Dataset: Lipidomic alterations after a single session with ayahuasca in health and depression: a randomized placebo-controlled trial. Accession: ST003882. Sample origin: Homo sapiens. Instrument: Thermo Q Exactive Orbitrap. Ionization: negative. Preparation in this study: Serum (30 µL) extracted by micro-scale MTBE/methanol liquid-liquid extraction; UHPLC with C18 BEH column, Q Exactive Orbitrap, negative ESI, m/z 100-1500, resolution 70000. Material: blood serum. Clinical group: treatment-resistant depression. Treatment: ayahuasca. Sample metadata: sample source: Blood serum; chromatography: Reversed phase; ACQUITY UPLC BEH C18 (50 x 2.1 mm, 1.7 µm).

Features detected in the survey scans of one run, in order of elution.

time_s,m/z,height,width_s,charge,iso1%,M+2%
627,684.5976,2.6e5,23,-,-,-
627,245.1030,2.3e5,16,-,-,-
627,418.9549,2.3e5,21,-,-,-
627,828.2824,2.1e5,8,-,-,-
627,375.2028,1.8e5,9,-,-,-
628,255.9489,3.7e5,43,-,-,-
628,369.3012,3.0e5,13,-,-,-
628,465.4307,2.2e5,31,-,-,-
628,420.9166,2.2e5,9,-,-,-
628,211.1339,2.2e5,6,-,-,-
628,437.2764,2.1e5,20,-,-,-
628,124.8475,1.6e5,6,-,-,-
628,561.4523,3.1e5,13,-,-,-
628,304.9644,2.9e5,16,-,-,-
628,361.1869,1.9e5,8,-,-,-
629,428.9153,3.9e5,42,-,-,-
629,480.3253,3.6e5,22,-,-,-
629,465.3354,3.3e5,9,-,-,-
629,469.3111,2.7e5,11,-,-,-
629,334.9930,2.6e5,19,-,-,-
629,562.2890,2.2e5,9,-,-,-
629,766.3427,2.1e5,23,-,-,-
629,187.0976,1.9e5,5,-,-,-
630,517.2994,4.3e5,26,-,-,-
630,355.0107,3.6e5,34,-,-,-
630,733.5660,3.5e5,10,-,-,-
630,437.0256,3.2e5,18,-,-,-
630,319.0336,2.6e5,9,-,-,-
630,663.6298,4.5e5,8,-,-,-
630,616.2712,4.1e5,16,-,-,-
630,314.9157,3.7e5,37,-,-,-
630,336.9519,3.3e5,36,-,-,-
630,332.8841,2.9e5,10,-,-,-
630,416.9417,2.9e5,38,-,-,-
630,362.9817,2.6e5,5,-,-,-
630,174.9924,2.4e5,16,-,-,-
631,688.3109,4.2e5,34,-,-,-
631,634.3282,3.4e5,11,-,-,-
631,471.2810,3.4e5,14,-,-,-
631,491.2455,3.0e5,41,-,-,-
631,951.6140,2.5e5,18,-,-,-
632,550.8399,3.6e5,39,-,-,-
632,447.3331,3.4e5,9,-,-,-
632,314.9806,3.3e5,23,-,-,-
632,224.0233,2.6e5,26,-,-,-
632,487.2904,2.4e5,40,-,-,-
632,216.0043,2.3e5,28,-,-,-
632,598.3514,4.4e5,19,-,-,-
632,412.9504,3.8e5,48,-,-,-
632,572.8766,3.8e5,29,-,-,-
632,769.3667,3.3e5,16,-,-,-
632,563.2763,3.2e5,8,-,-,-
632,268.9015,3.0e5,17,-,-,-
632,602.3106,3.0e5,8,-,-,-
632,597.2172,2.8e5,11,-,-,-
632,360.0170,2.7e5,5,-,-,-
632,299.1498,2.6e5,26,-,-,-
632,354.9255,2.3e5,15,-,-,-
632,202.9971,2.1e5,6,-,-,-
632,403.1969,2.0e5,4,-,-,-
632,327.2539,2.0e5,5,-,-,-
633,516.9353,4.4e5,52,-,-,-
633,442.9798,3.2e5,40,-,-,-
633,373.0106,3.1e5,33,-,-,-
633,717.3385,2.5e5,9,-,-,-
633,415.2337,2.1e5,4,-,-,-
634,535.3860,4.0e5,32,-,-,-
634,408.8699,3.9e5,35,-,-,-
634,464.0157,3.5e5,75,-,-,-
634,375.2937,3.4e5,31,-,-,-
634,209.9341,2.9e5,32,-,-,-
634,762.5993,2.9e5,24,-,-,-
634,401.9995,2.3e5,7,-,-,-
634,275.9713,2.2e5,6,-,-,-
635,312.8991,3.6e5,27,-,-,-
635,621.4735,3.3e5,15,-,-,-
635,707.6553,3.1e5,6,-,-,-
635,334.9385,2.7e5,38,-,-,-
635,320.9969,2.5e5,4,-,-,-
635,352.8473,2.3e5,6,-,-,-
635,224.9931,2.1e5,11,-,-,-
635,619.3506,2.0e5,6,-,-,-
635,360.9768,4.1e5,44,-,-,-
635,512.8556,3.2e5,18,-,-,-
635,350.8502,3.0e5,38,-,-,-
635,259.1189,2.5e5,13,-,-,-
636,483.2633,4.5e5,39,-,-,-
636,285.0263,4.0e5,42,-,-,-
636,621.2076,3.5e5,22,-,-,-
636,276.9588,3.2e5,51,-,-,-
636,750.3043,3.2e5,24,-,-,-
636,567.3782,3.1e5,27,-,-,-
636,484.3128,2.9e5,26,-,-,-
636,235.9536,2.7e5,15,-,-,-
636,649.5047,2.5e5,4,-,-,-
636,317.1970,1.7e5,7,-,-,-
637,472.9168,3.8e5,19,-,-,-
637,209.0043,3.6e5,35,-,-,-
637,202.0296,3.5e5,11,-,-,-
637,496.8905,3.4e5,37,-,-,-
637,483.0013,3.0e5,32,-,-,-
637,301.1658,2.1e5,8,-,-,-
637,363.2025,1.7e5,4,-,-,-
637,545.4577,4.3e5,5,-,-,-
637,287.0447,2.3e5,11,-,-,-
637,141.0615,2.3e5,32,-,-,-
638,238.9895,4.3e5,41,-,-,-
638,478.9338,4.1e5,37,-,-,-
638,457.9990,3.6e5,41,-,-,-
638,396.9829,3.6e5,49,-,-,-
638,643.5550,3.5e5,14,-,-,-
638,844.6072,2.8e5,39,-,-,-
638,438.9671,2.5e5,7,-,-,-
638,437.2762,1.9e5,6,-,-,-
638,469.3113,1.8e5,4,-,-,-
639,725.2847,4.4e5,25,-,-,-
639,950.6105,4.0e5,32,-,-,-
639,396.8764,3.6e5,31,-,-,-
639,711.3039,3.6e5,28,-,-,-
639,290.8836,3.4e5,39,-,-,-
639,338.9136,3.1e5,28,-,-,-
639,328.8847,2.8e5,44,-,-,-
640,448.9970,4.2e5,42,-,-,-
640,608.4538,3.1e5,4,-,-,-
640,378.9566,1.6e5,6,-,-,-
640,581.4345,4.4e5,6,-,-,-
640,125.0431,3.1e5,14,-,-,-
640,534.8209,2.6e5,7,-,-,-
641,820.5985,4.0e5,35,-,-,-
641,630.3419,3.9e5,10,-,-,-
641,510.3545,2.1e5,9,-,-,-
641,243.1602,2.1e5,9,-,-,-
641,198.9756,1.8e5,6,-,-,-
641,304.9642,1.7e5,4,-,-,-
642,689.5575,3.8e5,51,-,-,-
642,743.3356,3.2e5,13,-,-,-
642,297.0080,3.1e5,66,-,-,-
642,183.0330,2.9e5,46,-,-,-
642,801.2641,2.5e5,6,-,-,-
642,319.0339,2.0e5,6,-,-,-
642,172.1424,2.0e5,12,-,-,-
642,703.6612,2.0e5,3,-,-,-
642,196.9943,4.0e5,55,-,-,-
642,355.0109,3.9e5,27,-,-,-
642,667.3161,3.8e5,20,-,-,-
642,531.2832,3.4e5,86,-,-,-
642,874.3040,3.4e5,12,-,-,-
642,217.1080,3.3e5,5,-,-,-
642,713.3011,2.8e5,18,-,-,-
642,328.9590,2.7e5,40,-,-,-
642,332.8841,2.4e5,4,-,-,-
643,254.9066,2.4e5,29,-,-,-
643,343.1761,2.2e5,5,-,-,-
643,447.2714,2.0e5,6,-,-,-
643,229.1444,2.0e5,12,-,-,-
643,327.2542,2.0e5,6,-,-,-
644,625.5052,3.8e5,6,-,-,-
644,156.9441,3.8e5,50,-,-,-
644,416.9758,3.6e5,46,-,-,-
644,378.9853,2.8e5,11,-,-,-
644,563.2769,2.7e5,6,-,-,-
644,217.0879,2.6e5,58,-,-,-
645,300.0809,3.6e5,40,-,-,-
645,627.4765,3.5e5,5,-,-,-
645,445.2434,3.0e5,29,-,-,-
645,271.2282,2.5e5,16,-,-,-
645,598.9380,2.5e5,6,-,-,-
645,330.9472,1.8e5,6,-,-,-
645,315.9274,3.9e5,42,-,-,-
645,875.3017,3.6e5,21,-,-,-
645,839.3264,3.1e5,16,-,-,-
645,456.9349,2.5e5,11,-,-,-
645,461.2399,2.1e5,3,-,-,-
646,653.4924,3.6e5,5,-,-,-
646,447.3334,2.8e5,8,-,-,-
646,318.0366,2.4e5,6,-,-,-
646,203.9827,2.4e5,12,-,-,-
647,418.9675,4.1e5,33,-,-,-
647,284.0304,3.5e5,53,-,-,-
647,838.3270,4.4e5,21,-,-,-
647,500.9162,3.2e5,11,-,-,-
647,621.0016,2.7e5,15,-,-,-
647,289.1294,2.5e5,6,-,-,-
647,204.0001,2.4e5,8,-,-,-
647,572.8767,2.4e5,6,-,-,-
648,873.3027,4.1e5,21,-,-,-
648,224.0233,3.0e5,19,-,-,-
648,252.9787,2.4e5,27,-,-,-
649,361.1870,3.0e5,14,-,-,-
649,438.9791,2.6e5,12,-,-,-
649,301.1295,2.5e5,4,-,-,-
649,397.9310,2.3e5,4,-,-,-
650,203.0297,2.9e5,22,-,-,-
650,661.5257,2.7e5,12,-,-,-
650,749.7026,2.6e5,8,-,-,-
650,216.9178,2.5e5,43,-,-,-
650,347.1713,2.3e5,9,-,-,-
650,897.3475,2.2e5,8,-,-,-
650,285.2073,3.0e5,14,-,-,-
650,651.2470,2.7e5,5,-,-,-
650,259.1188,2.5e5,8,-,-,-
650,489.2709,2.4e5,11,-,-,-
651,216.0043,2.4e5,16,-,-,-
651,144.1110,2.1e5,9,-,-,-
651,417.2499,1.8e5,7,-,-,-
651,104.3034,1.6e5,12,-,-,-
652,492.9623,3.4e5,38,-,-,-
652,372.8863,2.9e5,51,-,-,-
652,629.4916,2.7e5,4,-,-,-
652,183.1027,2.7e5,5,-,-,-
652,301.0777,2.4e5,13,-,-,-
652,140.9722,2.2e5,69,-,-,-
652,287.0447,2.1e5,28,-,-,-
652,437.0263,2.1e5,8,-,-,-
652,605.4629,3.0e5,13,-,-,-
652,517.3008,2.9e5,7,-,-,-
652,227.1291,2.3e5,11,-,-,-
652,378.9850,2.3e5,14,-,-,-
652,303.1451,2.2e5,9,-,-,-
652,345.2283,1.9e5,9,-,-,-
653,549.5253,3.4e5,44,-,-,-
653,198.9756,2.8e5,9,-,-,-
653,254.9066,1.6e5,6,-,-,-
654,306.0266,3.0e5,64,-,-,-
654,655.5080,2.6e5,4,-,-,-
654,417.3224,2.5e5,16,-,-,-
654,491.2474,2.2e5,7,-,-,-
655,643.5550,3.2e5,11,-,-,-
655,211.1340,2.2e5,8,-,-,-
655,747.7233,3.8e5,9,1,53,-
655,660.5540,2.6e5,4,-,-,-
655,511.3303,2.0e5,8,-,-,-
655,433.2080,2.0e5,11,-,-,-
655,241.1808,1.8e5,6,-,-,-
656,405.2130,2.7e5,9,-,-,-
657,610.3884,4.3e5,16,-,-,-
657,469.0292,3.7e5,96,-,-,-
657,791.7495,2.4e5,8,-,-,-
657,419.2285,2.0e5,9,-,-,-
657,312.9729,1.9e5,6,-,-,-
657,336.9523,1.9e5,5,-,-,-
657,280.9789,2.9e5,16,-,-,-
657,253.2174,2.7e5,17,-,-,-
657,202.9970,2.5e5,16,-,-,-
657,456.9349,2.2e5,13,-,-,-
657,317.0186,1.7e5,8,-,-,-
658,303.1816,2.4e5,6,-,-,-
658,351.2520,2.3e5,11,-,-,-
658,203.9827,2.3e5,6,-,-,-
658,433.2442,2.2e5,14,-,-,-
659,255.1238,2.7e5,16,-,-,-
659,952.8267,2.3e5,5,-,-,-
659,183.0330,2.2e5,11,-,-,-
659,795.5696,2.1e5,4,-,-,-
659,156.0013,2.1e5,6,-,-,-
659,209.0042,1.8e5,4,-,-,-
660,508.5178,3.8e5,11,-,-,-
660,925.8099,3.5e5,4,-,-,-
660,549.3650,2.7e5,14,-,-,-
660,440.9495,3.5e5,17,-,-,-
660,453.2888,2.7e5,9,-,-,-
660,358.9619,2.4e5,7,-,-,-
660,173.0818,2.3e5,14,-,-,-
660,224.9930,2.2e5,8,-,-,-
660,387.1663,2.2e5,14,-,-,-
660,313.1296,2.0e5,6,-,-,-
660,419.2649,1.8e5,9,-,-,-
660,333.1922,1.8e5,4,-,-,-
661,287.1866,2.0e5,7,-,-,-
661,385.1873,1.9e5,12,-,-,-
662,680.6204,3.0e5,4,-,-,-
662,150.0018,2.7e5,15,-,-,-
662,603.2514,2.7e5,15,-,-,-
662,173.1182,2.4e5,12,-,-,-
662,125.0431,2.2e5,8,-,-,-
662,389.2182,2.1e5,7,-,-,-
662,357.1560,2.0e5,5,-,-,-
662,465.9865,1.9e5,4,-,-,-
662,627.3413,2.1e5,7,-,-,-
663,536.5492,3.7e5,9,-,-,-
663,543.2298,2.5e5,13,-,-,-
663,931.5132,2.5e5,8,-,-,-
664,660.5532,2.3e5,11,-,-,-
664,489.2706,2.3e5,8,-,-,-
664,361.2233,2.3e5,7,-,-,-
664,367.2853,2.1e5,5,-,-,-
665,714.5083,4.5e5,7,1,66,-
665,840.5756,3.1e5,11,-,-,-
665,411.3484,2.8e5,6,-,-,-
666,889.5126,2.7e5,7,-,-,-
666,285.0262,2.6e5,11,-,-,-
666,447.2711,2.6e5,6,-,-,-
666,257.2122,2.0e5,8,-,-,-
667,1003.5531,4.3e5,17,1,87,-
667,702.5967,3.2e5,14,-,-,-
667,415.1973,3.2e5,22,-,-,-
667,834.5450,2.1e5,8,-,-,-
667,643.5549,2.0e5,6,-,-,-
667,270.2522,2.0e5,6,-,-,-
667,708.6520,3.8e5,4,-,-,-
667,302.9991,3.5e5,95,-,-,-
667,776.5752,3.5e5,3,-,-,-
667,301.0107,2.9e5,54,-,-,-
667,627.0185,1.9e5,5,-,-,-
668,325.2385,2.6e5,5,-,-,-
668,327.1449,2.4e5,10,-,-,-
669,1006.5818,3.0e5,9,1,80,-
669,101.0608,2.9e5,150,-,-,-
669,1043.5286,2.5e5,5,-,-,-
669,1005.5544,2.5e5,9,-,-,-
669,383.2805,2.5e5,7,-,-,-
670,617.3225,2.7e5,6,-,-,-
670,919.5688,2.5e5,7,-,-,-
670,475.1749,2.4e5,9,-,-,-
670,731.7284,2.1e5,6,-,-,-
670,285.1343,2.1e5,4,-,-,-
670,275.0263,2.0e5,6,-,-,-
670,495.4420,1.9e5,7,-,-,-
670,689.5572,1.6e5,5,-,-,-
670,875.5722,3.8e5,14,-,-,-
670,188.0353,2.3e5,12,-,-,-
670,341.2698,2.2e5,9,-,-,-
671,839.5747,4.0e5,18,-,-,-
671,1042.5293,3.7e5,10,-,-,-
671,748.5838,3.0e5,3,-,-,-
671,311.2228,2.0e5,11,-,-,-
672,141.0111,3.6e5,15,-,-,-
672,925.5768,3.5e5,11,-,-,-
672,476.9835,3.1e5,25,-,-,-
672,198.9755,2.6e5,16,-,-,-
672,1003.6069,3.1e5,14,1,82,-
672,909.5638,3.0e5,13,-,-,-
672,319.1762,2.2e5,6,-,-,-
672,927.5781,2.1e5,5,-,-,-
672,876.5741,2.1e5,6,-,-,-
672,343.2125,2.0e5,7,-,-,-
672,401.2544,1.9e5,8,-,-,-
673,717.5890,4.2e5,16,-,-,-
673,271.1915,2.3e5,9,-,-,-
673,411.3482,2.2e5,6,-,-,-
673,951.5637,2.0e5,8,-,-,-
673,872.5944,1.7e5,10,-,-,-
674,881.6215,4.1e5,12,1,56,-
674,898.6116,3.3e5,9,-,-,-
674,982.5621,3.3e5,11,-,-,-
674,802.8100,3.1e5,9,-,-,-
674,897.6397,3.0e5,8,-,-,-
674,257.0519,2.9e5,21,-,-,-
674,239.1287,2.6e5,17,-,-,-
674,139.0764,2.3e5,9,-,-,-
674,396.9830,2.2e5,5,-,-,-
674,135.0452,2.1e5,5,-,-,-
674,432.9501,1.8e5,4,-,-,-
675,141.0225,4.1e5,12,-,-,-
675,800.5561,2.6e5,7,-,-,-
675,926.5789,3.5e5,14,-,-,-
675,457.9990,2.7e5,32,-,-,-
675,492.9626,2.2e5,7,-,-,-
675,327.1905,2.0e5,6,-,-,-
676,379.1978,1.9e5,6,-,-,-
677,280.9789,3.8e5,55,-,-,-
677,873.5877,2.4e5,7,-,-,-
677,170.9112,2.4e5,14,-,-,-
677,747.5820,4.0e5,12,-,-,-
677,350.9478,3.0e5,65,-,-,-
677,289.1295,2.9e5,18,-,-,-
677,473.2394,2.4e5,6,-,-,-
677,477.2714,1.8e5,8,-,-,-
677,469.1575,1.6e5,9,-,-,-
678,962.5543,4.5e5,9,1,72,-
678,931.6063,3.4e5,11,-,-,-
678,355.0107,2.7e5,21,-,-,-
678,835.6158,2.6e5,7,-,-,-
678,357.2284,2.1e5,11,-,-,-
679,849.6316,4.1e5,18,-,-,-
679,961.5525,3.8e5,16,-,-,-
679,842.5925,3.7e5,18,-,-,-
679,871.5921,3.4e5,11,-,-,-
679,479.4835,3.4e5,19,-,-,-
679,801.5521,2.4e5,7,-,-,-
679,385.2233,2.0e5,6,-,-,-
679,217.0880,1.8e5,11,-,-,-
680,831.5879,4.0e5,12,-,-,-
680,473.2787,3.3e5,41,-,-,-
680,358.9618,2.7e5,50,-,-,-
680,1076.5947,2.3e5,7,-,-,-
680,437.0263,2.1e5,6,-,-,-
680,457.2803,2.1e5,6,-,-,-
680,619.3000,2.0e5,9,-,-,-
680,800.5564,2.7e5,3,-,-,-
680,182.9886,2.4e5,13,-,-,-
681,749.5317,2.2e5,6,-,-,-
681,396.9831,1.5e5,7,-,-,-
682,843.8540,3.7e5,9,1,72,-
682,507.5147,3.0e5,18,-,-,-
682,807.6205,2.9e5,9,-,-,-
682,311.2592,2.2e5,6,-,-,-
682,519.1493,2.2e5,14,-,-,-
682,423.4209,2.0e5,4,-,-,-
683,592.2809,2.5e5,4,-,-,-
